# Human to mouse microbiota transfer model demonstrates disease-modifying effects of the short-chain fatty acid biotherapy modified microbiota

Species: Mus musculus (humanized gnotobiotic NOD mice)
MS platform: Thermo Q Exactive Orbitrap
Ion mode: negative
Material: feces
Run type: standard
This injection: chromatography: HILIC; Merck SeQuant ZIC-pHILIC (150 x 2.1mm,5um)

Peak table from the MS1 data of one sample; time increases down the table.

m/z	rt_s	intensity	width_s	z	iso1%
289.8555	1126	3.7e4	32	-	-
686.6683	1126	3.7e4	11	-	-
449.7801	1126	3.7e4	13	-	-
620.7208	1126	3.4e4	24	-	-
391.8136	1126	3.4e4	11	-	-
509.7533	1126	3.3e4	8	-	-
494.7566	1127	9.6e4	15	-	-
382.8129	1127	8.5e4	31	-	-
97.9594	1127	7.6e4	26	-	-
257.8648	1127	6.3e4	22	-	-
459.7735	1127	4.7e4	20	-	-
192.9481	1127	4.2e4	17	-	-
650.6888	1127	3.4e4	10	-	-
180.9424	1128	2.1e5	36	-	-
254.8554	1128	2.0e5	25	-	-
294.8487	1128	1.9e5	29	-	-
360.8192	1128	1.1e5	36	-	-
196.9237	1128	6.5e4	15	-	-
96.9484	1128	5.9e4	7	-	-
658.6704	1128	5.9e4	12	-	-
377.8158	1128	5.5e4	19	-	-
331.8398	1128	4.8e4	21	-	-
426.8003	1128	4.8e4	20	-	-
497.7654	1128	4.6e4	12	-	-
232.8841	1128	4.5e4	18	-	-
530.7348	1128	4.5e4	20	-	-
363.8295	1128	3.9e4	27	-	-
399.7972	1128	3.8e4	18	-	-
514.7591	1128	3.7e4	20	-	-
502.7550	1128	3.6e4	27	-	-
376.7970	1128	3.5e4	28	-	-
549.2962	1128	3.4e4	15	-	-
310.8481	1128	3.4e4	24	-	-
412.7621	1128	3.3e4	23	-	-
374.8045	1129	1.3e5	22	-	-
232.8738	1129	8.8e4	26	-	-
330.8419	1129	7.0e4	20	-	-
524.7432	1129	4.6e4	12	-	-
436.7795	1129	4.5e4	29	-	-
369.8331	1129	4.5e4	22	-	-
554.7371	1129	3.4e4	10	-	-
418.7781	1130	5.9e4	28	-	-
268.8613	1130	4.3e4	14	-	-
508.7658	1131	5.6e4	26	-	-
450.7924	1131	4.4e4	19	-	-
325.8220	1131	3.6e4	21	-	-
576.7167	1131	3.4e4	19	-	-
379.8282	1131	3.3e4	36	-	-
319.8581	1131	3.2e4	37	-	-
480.7891	1132	4.6e4	66	-	-
218.8894	1132	3.8e4	42	-	-
347.8372	1132	3.7e4	16	-	-
460.7693	1132	3.5e4	28	-	-
441.7905	1132	3.3e4	11	-	-
120.9378	1133	9.8e4	37	-	-
334.8401	1133	4.4e4	28	-	-
427.8018	1133	3.4e4	12	-	-
271.8717	1134	5.1e4	43	-	-
440.7982	1134	3.8e4	12	-	-
96.9649	1135	1.1e5	10	-	-
362.8384	1135	4.9e4	21	-	-
342.8384	1135	3.6e4	42	-	-
482.7593	1135	3.4e4	36	-	-
138.9705	1136	4.0e4	40	-	-
415.8188	1136	3.4e4	23	-	-
239.8813	1136	3.3e4	16	-	-
311.8712	1137	4.0e4	26	-	-
366.8378	1138	1.3e5	55	-	-
378.8421	1139	4.0e4	23	-	-
291.8682	1139	3.9e4	62	-	-
423.8055	1139	3.9e4	21	-	-
280.8725	1141	7.8e4	131	1	29
308.8645	1141	3.7e4	12	-	-
298.8738	1143	7.7e4	138	-	-
330.8705	1144	1.7e5	148	-	-
324.8530	1144	1.6e5	194	-	-
540.7639	1144	3.4e4	21	-	-
448.8051	1146	4.4e4	16	-	-
282.8965	1146	3.8e4	88	-	-
472.8038	1146	5.7e4	60	-	-
397.8343	1147	5.3e4	54	-	-
345.8468	1147	4.6e4	53	-	-
274.8806	1149	4.3e4	50	-	-
370.8655	1150	1.2e5	96	-	-
466.7860	1150	6.8e4	59	-	-
232.9247	1151	5.1e4	82	-	-
94.9840	1152	3.8e4	10	-	-
98.9668	1153	2.2e5	39	-	-
173.9573	1153	5.9e4	246	-	-
288.1566	1156	6.7e4	226	-	-
486.7804	1156	3.3e4	10	-	-
325.8534	1157	3.4e4	52	-	-
281.8722	1157	3.2e4	35	-	-
364.8463	1158	1.5e5	191	-	-
167.9318	1158	5.4e4	34	-	-
436.8355	1159	1.1e5	52	-	-
309.8786	1161	1.2e5	133	-	-
578.7662	1161	3.8e4	27	-	-
462.8084	1162	3.8e4	32	-	-
422.8337	1162	3.5e4	21	-	-
544.7710	1162	3.3e4	9	-	-
98.9668	1163	2.0e5	10	-	-
386.8375	1163	5.4e4	72	-	-
586.7506	1163	4.6e4	28	-	-
415.8439	1164	5.2e4	29	-	-
347.8588	1165	5.3e4	47	-	-
223.9104	1165	4.0e4	103	-	-
451.8144	1165	3.5e4	35	-	-
419.8246	1166	3.7e4	40	-	-
433.8278	1169	3.5e4	45	-	-
334.8962	1170	2.1e5	137	-	-
101.9808	1170	5.0e4	104	-	-
402.8103	1170	3.7e4	42	-	-
440.8188	1171	4.6e4	16	-	-
228.9574	1172	3.5e4	167	-	-
395.8230	1172	3.5e4	44	-	-
506.8319	1172	3.3e4	42	-	-
438.8057	1173	3.7e4	46	-	-
180.9262	1173	3.3e4	128	-	-
471.8106	1174	3.3e4	21	-	-
310.8778	1174	1.2e5	157	-	-
312.9152	1174	1.1e5	133	-	-
443.8271	1174	3.6e4	35	-	-
423.8309	1176	3.3e4	27	-	-
98.9668	1177	1.8e5	8	-	-
430.8181	1177	1.4e5	190	-	-
405.8465	1177	4.1e4	19	-	-
372.8614	1177	3.8e4	33	-	-
370.8454	1177	3.6e4	8	-	-
447.8341	1177	3.5e4	6	-	-
572.7527	1177	3.5e4	55	-	-
244.9052	1178	1.2e5	338	-	-
400.8676	1179	1.6e5	127	-	-
329.8745	1179	8.3e4	115	-	-
465.8180	1179	6.2e4	16	-	-
390.8445	1179	4.1e4	36	-	-
585.7612	1179	3.5e4	15	-	-
515.7907	1179	3.4e4	33	-	-
296.8727	1179	3.3e4	39	-	-
432.8336	1180	6.4e4	24	-	-
337.8617	1180	5.8e4	51	-	-
578.7676	1180	3.7e4	24	-	-
94.9912	1180	3.5e4	36	-	-
556.7806	1181	3.5e4	75	-	-
98.9668	1182	1.9e5	10	-	-
461.8119	1182	3.3e4	42	-	-
391.8423	1184	5.0e4	32	-	-
398.8310	1184	5.0e4	56	-	-
490.3060	1185	5.0e4	98	-	-
136.0404	1186	3.4e4	28	-	-
488.3090	1188	1.2e5	130	-	-
273.0251	1188	4.7e4	10	-	-
325.9084	1188	4.5e4	9	-	-
322.9002	1188	4.4e4	10	-	-
228.9669	1188	4.0e4	10	-	-
216.9730	1189	1.3e5	10	-	-
323.8957	1189	5.0e4	10	-	-
269.9177	1189	4.8e4	10	-	-
356.9119	1189	4.8e4	10	-	-
270.9135	1189	4.5e4	10	-	-
322.9373	1189	4.3e4	10	-	-
316.9205	1189	4.1e4	10	-	-
440.8599	1189	4.1e4	92	-	-
302.9026	1190	4.9e4	13	-	-
362.9298	1190	4.9e4	10	-	-
305.9120	1190	4.9e4	13	-	-
290.9098	1190	4.6e4	7	-	-
250.9488	1190	4.2e4	10	-	-
372.8589	1190	3.7e4	4	-	-
454.8330	1190	3.7e4	5	-	-
172.0013	1190	3.4e4	9	-	-
145.9707	1190	3.4e4	88	-	-
376.8778	1190	3.3e4	10	-	-
194.9910	1191	2.2e5	10	-	-
98.9668	1191	2.1e5	16	-	-
256.9655	1191	6.8e4	10	-	-
393.8651	1191	4.5e4	9	-	-
375.8819	1191	4.3e4	7	-	-
128.0114	1191	4.1e4	11	-	-
343.8917	1191	3.4e4	10	-	-
272.9219	1192	8.7e4	127	-	-
129.0091	1192	5.0e4	6	-	-
470.8127	1192	4.1e4	104	-	-
422.8847	1192	4.1e4	10	-	-
476.8246	1192	3.5e4	12	-	-
111.0086	1192	3.5e4	15	-	-
355.8863	1193	5.3e4	8	-	-
252.9298	1194	5.9e4	11	-	-
713.4735	1194	5.3e4	87	-	-
456.8328	1194	3.4e4	45	-	-
489.3031	1195	1.4e5	124	-	-
416.8419	1196	7.9e4	108	-	-
340.8281	1196	3.4e4	111	-	-
547.7805	1197	4.0e4	69	-	-
578.7693	1197	3.5e4	49	-	-
452.8111	1198	7.2e4	213	-	-
423.8305	1198	4.3e4	49	-	-
486.7845	1198	3.3e4	5	-	-
94.9924	1200	4.1e4	35	-	-
485.8129	1200	4.1e4	45	-	-
